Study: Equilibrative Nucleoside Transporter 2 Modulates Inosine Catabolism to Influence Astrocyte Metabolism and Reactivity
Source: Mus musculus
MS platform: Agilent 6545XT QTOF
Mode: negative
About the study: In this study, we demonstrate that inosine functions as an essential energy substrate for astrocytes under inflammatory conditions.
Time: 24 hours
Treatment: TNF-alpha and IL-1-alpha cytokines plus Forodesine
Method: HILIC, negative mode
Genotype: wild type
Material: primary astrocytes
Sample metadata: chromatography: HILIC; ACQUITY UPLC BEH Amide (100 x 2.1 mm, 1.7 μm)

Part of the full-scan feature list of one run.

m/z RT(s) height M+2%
232.9 126 5.4e2 -
130.9 126 4.9e2 -
98.9 127 2.2e5 -
83.0 127 1.6e4 -
85.0 127 4.3e3 -
94.9 127 9.5e2 -
100.9 127 5.2e4 -
92.9 127 1.8e3 -
67.0 128 7.1e2 -
118.0 128 4.4e2 -
219.0 128 3.8e2 -
160.8 129 3.8e2 -
162.8 129 4.8e2 -
100.0 130 4.0e2 -
157.0 130 8.9e2 -
164.1 132 5.1e2 -
146.0 135 9.3e2 -
89.0 135 1.1e3 -
355.1 138 6.3e2 -
267.1 139 8.4e2 -
260.1 141 4.5e3 -
216.1 141 2.0e3 -
159.1 141 1.7e3 -
218.1 143 1.7e3 -
65.0 144 5.3e2 -
59.0 146 4.4e2 -
130.1 147 1.5e3 -
72.0 147 9.0e2 -
141.0 147 6.4e2 -
214.0 149 6.6e4 22
197.0 149 1.8e3 -
117.0 149 9.7e2 -
134.1 149 7.6e2 -
451.0 149 5.6e2 -
127.0 149 4.6e2 -
199.0 149 4.4e2 -
453.0 149 4.0e2 -
236.0 150 4.7e2 -
140.0 150 4.4e2 -
89.0 150 4.4e2 -
151.0 152 2.9e3 -
148.0 152 7.4e2 -
328.0 152 8.7e2 -
334.1 152 6.0e2 -
219.0 153 9.2e2 -
212.0 153 1.2e3 -
237.1 154 2.2e3 -
82.0 154 3.6e2 -
128.0 155 8.0e3 -
146.0 155 5.7e2 -
173.0 155 5.4e2 -
154.9 157 4.7e2 -
165.0 158 1.0e3 -
77.0 158 1.5e3 -
121.0 161 3.9e3 -
146.0 162 1.0e3 -
249.0 162 1.5e3 -
287.0 164 3.7e2 -
190.0 167 4.3e2 -
95.0 168 6.7e2 -
271.0 169 1.9e3 -
124.0 173 3.8e4 -
352.1 173 2.1e3 -
59.0 173 7.8e2 -
141.0 173 6.3e2 -
257.9 173 3.6e2 -
255.2 174 3.7e2 -
180.1 176 5.5e2 -
116.1 177 7.2e2 -
173.0 177 4.6e2 -
85.0 178 4.2e2 -
67.0 179 4.2e2 -
237.1 179 5.7e2 -
271.0 180 1.7e3 -
128.0 182 3.5e3 -
124.0 183 9.8e4 3
80.0 183 3.7e4 3
249.0 183 2.6e3 -
173.0 187 4.0e2 -
157.0 187 4.0e2 -
67.0 188 4.1e2 -
217.0 189 1.8e3 -
181.1 189 8.5e2 -
201.0 190 1.3e3 -
249.0 192 1.7e3 -
187.1 192 5.1e2 -
173.0 193 9.3e2 -
77.0 194 1.9e3 -
154.9 194 6.4e2 -
135.0 195 6.5e2 -
119.0 198 3.6e3 -
114.1 198 1.2e3 -
294.9 198 1.0e3 -
159.0 198 6.4e2 -
141.0 198 2.6e3 -
492.9 198 4.5e2 -
392.9 199 2.0e3 -
490.9 199 1.3e3 -
115.0 199 1.2e3 -
394.9 199 4.8e2 -
